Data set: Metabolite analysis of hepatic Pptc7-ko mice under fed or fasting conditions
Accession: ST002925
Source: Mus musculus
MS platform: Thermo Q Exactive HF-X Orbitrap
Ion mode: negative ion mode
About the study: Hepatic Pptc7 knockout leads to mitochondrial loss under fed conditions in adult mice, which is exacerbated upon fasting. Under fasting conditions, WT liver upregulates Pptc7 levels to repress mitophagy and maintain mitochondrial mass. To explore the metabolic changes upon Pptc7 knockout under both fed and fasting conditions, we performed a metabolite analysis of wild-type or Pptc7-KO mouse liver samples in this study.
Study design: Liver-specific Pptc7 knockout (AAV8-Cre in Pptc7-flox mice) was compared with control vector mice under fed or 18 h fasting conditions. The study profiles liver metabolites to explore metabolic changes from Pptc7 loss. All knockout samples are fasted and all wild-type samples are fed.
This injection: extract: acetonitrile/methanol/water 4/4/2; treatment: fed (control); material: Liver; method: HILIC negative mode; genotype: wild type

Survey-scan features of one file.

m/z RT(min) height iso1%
174.954 11.52 4.1e6 -
314.930 11.52 3.0e6 -
430.835 11.52 2.7e6 32
311.901 11.52 2.4e6 -
315.927 11.52 1.9e6 -
293.891 11.52 1.8e6 -
312.899 11.52 1.7e6 -
508.813 11.52 1.5e6 36
469.885 11.52 1.4e6 27
294.888 11.52 1.2e6 -
412.825 11.52 9.3e5 31
254.961 11.52 9.3e5 -
295.920 11.52 8.9e5 -
373.897 11.52 8.5e5 -
550.769 11.52 7.1e5 49
95.979 11.52 6.7e5 -
233.978 11.52 1.0e6 -
155.946 11.52 8.4e5 -
307.115 11.52 7.4e5 13
155.124 11.55 8.3e5 -
141.123 11.55 5.5e5 -
136.990 11.56 1.6e6 -
157.005 11.56 1.2e6 -
154.876 11.56 8.8e5 -
124.001 11.56 6.9e5 -
293.945 11.56 6.3e5 -
140.907 11.56 6.1e5 -
557.067 11.56 5.2e5 38
172.809 11.56 5.2e5 -
310.956 11.56 5.1e5 -
256.918 11.57 7.3e5 -
518.005 11.58 2.9e6 20
546.075 11.58 2.6e6 50
400.021 11.58 2.4e6 -
384.032 11.58 2.1e6 11
444.987 11.58 1.6e6 -
210.028 11.58 1.6e6 -
261.073 11.58 1.6e6 -
326.961 11.58 1.5e6 -
477.999 11.58 8.2e5 -
273.883 11.58 7.6e5 -
334.125 11.58 5.7e5 -
585.065 11.58 5.4e5 -
595.983 11.58 5.1e5 -
322.930 11.59 4.4e6 -
226.941 11.59 3.3e6 -
154.974 11.59 3.1e6 -
426.889 11.59 2.9e6 20
156.935 11.59 2.6e6 -
232.952 11.59 1.9e6 -
486.856 11.59 1.6e6 26
148.964 11.59 1.4e6 -
547.056 11.59 1.3e6 50
504.867 11.59 1.1e6 -
261.038 11.59 1.1e6 -
319.043 11.59 8.6e5 -
482.010 11.59 7.3e5 -
400.907 11.59 7.0e5 -
565.069 11.59 6.8e5 -
461.976 11.59 6.6e5 -
245.951 11.59 5.9e5 -
420.021 11.59 5.7e5 -
416.865 11.59 5.1e5 -
361.604 11.59 4.9e5 -
294.880 11.60 3.6e6 -
579.962 11.60 1.1e6 -
519.994 11.60 1.1e6 -
468.845 11.60 8.9e5 26
460.028 11.60 8.4e5 -
236.918 11.60 8.1e5 -
432.824 11.60 6.5e5 -
338.887 11.60 6.4e5 -
350.909 11.60 5.2e5 -
228.921 11.60 5.0e5 -
276.895 11.61 5.5e5 -
434.813 11.62 4.4e6 19
216.928 11.62 3.6e6 -
392.856 11.62 3.3e6 19
313.890 11.62 3.0e6 -
372.857 11.62 3.0e6 22
296.869 11.62 2.7e6 -
452.824 11.62 1.5e6 19
512.791 11.62 1.4e6 -
273.002 11.62 1.3e6 -
316.876 11.62 1.1e6 -
257.114 11.62 9.5e5 -
470.834 11.62 9.1e5 -
394.845 11.62 9.1e5 -
334.880 11.62 8.7e5 -
166.017 11.62 8.5e5 -
410.867 11.62 7.9e5 -
450.835 11.62 7.9e5 -
292.923 11.62 7.1e5 -
256.910 11.62 6.9e5 -
482.961 11.62 6.4e5 -
295.880 11.62 5.8e5 -
200.943 11.62 5.3e5 -
514.779 11.62 5.3e5 -
268.983 11.62 5.2e5 -
530.800 11.62 5.0e5 -
